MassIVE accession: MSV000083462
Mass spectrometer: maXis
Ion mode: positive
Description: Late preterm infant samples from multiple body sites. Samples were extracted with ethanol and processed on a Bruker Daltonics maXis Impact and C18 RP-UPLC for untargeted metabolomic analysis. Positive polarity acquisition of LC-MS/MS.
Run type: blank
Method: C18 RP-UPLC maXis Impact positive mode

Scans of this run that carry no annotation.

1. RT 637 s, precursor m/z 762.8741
strong (>30%): 117.0903 389.2526 438.2872 447.3003 467.3060 467.8120 496.3285 505.3394 679.4623 737.5049

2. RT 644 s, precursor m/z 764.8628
strong (>30%): 764.8636
medium (5-30%): 175.1336 233.1743 409.2664 438.2869 447.2935 467.3109 496.3282 496.8328 505.3387

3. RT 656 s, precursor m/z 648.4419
strong (>30%): 337.1039 648.4472
medium (5-30%): 117.0903 338.1079 447.2840
weak (<5%): 233.1729 389.2519 467.3077 563.3746 621.4260

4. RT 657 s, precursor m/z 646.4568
strong (>30%): 337.1034
medium (5-30%): 115.0744 117.0923 175.1293 351.2277 389.2583 438.2901 496.8266 505.3373 563.3789

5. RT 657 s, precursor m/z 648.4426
strong (>30%): 337.1044 648.4431
medium (5-30%): 338.1089 447.3002
weak (<5%): 115.9642 175.1332 380.2488 389.2481 563.3805 621.4137

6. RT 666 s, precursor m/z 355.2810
strong (>30%): 355.2801
medium (5-30%): 105.0335 353.1921

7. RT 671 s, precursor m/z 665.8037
strong (>30%): 117.0924 175.1322 232.1122 389.2502 438.2911 447.2897 496.3359 525.3416 563.3766 663.4528

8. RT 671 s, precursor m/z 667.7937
strong (>30%): 667.7932
medium (5-30%): 117.0922 203.0967 331.2134 389.2538 409.2721 447.2959 505.3315 563.3828 621.4003

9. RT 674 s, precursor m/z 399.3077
strong (>30%): 399.3090
medium (5-30%): 115.9644
weak (<5%): 116.9721 117.9568 118.9657 149.9884 397.2917

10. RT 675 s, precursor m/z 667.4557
strong (>30%): 667.4552
medium (5-30%): 157.1058 175.1323 313.2007 447.2888 505.3338
weak (<5%): 186.1232 380.7428 563.3812 621.4193

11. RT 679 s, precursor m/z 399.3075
strong (>30%): 399.3065
medium (5-30%): 115.9634 116.9710 248.0681 352.6795
weak (<5%): 133.9735 147.1164 250.0634 264.1081 353.1843

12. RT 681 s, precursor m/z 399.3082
strong (>30%): 399.3093
medium (5-30%): 115.9647 133.9727 352.6782 353.6760
weak (<5%): 117.9571 118.9627 191.1466 353.1757

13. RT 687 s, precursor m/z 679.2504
strong (>30%): 337.1041 365.1351
medium (5-30%): 338.1072 366.1401
weak (<5%): 367.1406 438.2914 677.4459

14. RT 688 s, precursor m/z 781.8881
strong (>30%): 186.1232 331.2132 380.2418 409.2679 438.2904 447.3014 467.3072 496.3352 496.8329 554.3773

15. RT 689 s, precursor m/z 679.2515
strong (>30%): 337.1039 365.1350
medium (5-30%): 338.1074 366.1373
weak (<5%): 243.1005 339.1082 367.1400 380.2448 496.3400 677.4610

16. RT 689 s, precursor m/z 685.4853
strong (>30%): 117.0912 175.1297 186.1233 233.1744 339.1107 389.2478 447.2914 467.3096 505.3362 525.3486

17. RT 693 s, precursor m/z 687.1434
strong (>30%): 687.1394
medium (5-30%): 186.1261 380.2412 467.3105
weak (<5%): 117.0883 351.2274 447.2940 563.3676 621.4274 679.4588

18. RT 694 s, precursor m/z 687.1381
strong (>30%): 687.1367
medium (5-30%): 117.0893 175.1334 380.2424 409.2707 438.2856 447.2910 467.3110 505.3353 679.4536

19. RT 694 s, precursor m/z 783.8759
strong (>30%): 783.8754
medium (5-30%): 117.0895 380.2513 409.2608 447.2895 467.3084 467.8039 505.3391 525.3505 679.4666

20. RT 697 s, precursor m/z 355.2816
strong (>30%): 355.2820
medium (5-30%): 133.9720

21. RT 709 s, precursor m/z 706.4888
strong (>30%): 365.1343 706.4899
medium (5-30%): 117.0896 175.1322 366.1367 380.2510 447.2906 563.3787 621.4161 679.4624

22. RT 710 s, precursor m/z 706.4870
strong (>30%): 365.1343 706.4845
medium (5-30%): 117.0913 366.1422 371.2394 505.3358 554.3773
weak (<5%): 409.2706 447.2961 496.3252

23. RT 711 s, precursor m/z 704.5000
strong (>30%): 365.1350
medium (5-30%): 175.1309 366.1374 380.2453 389.2531 409.2603 438.2880 447.2955 554.3680 679.4625

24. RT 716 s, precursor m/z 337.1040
strong (>30%): 337.1032
medium (5-30%): 335.1826

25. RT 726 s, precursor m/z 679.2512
strong (>30%): 337.1043 365.1347
medium (5-30%): 338.1082 366.1378 367.1387
weak (<5%): 243.0966 339.1032 365.0710 409.2789

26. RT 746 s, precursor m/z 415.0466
strong (>30%): 105.0331 149.0590
medium (5-30%): 150.0625 150.9836 168.9964 195.0098 212.9835 238.9992 265.0170 283.0249
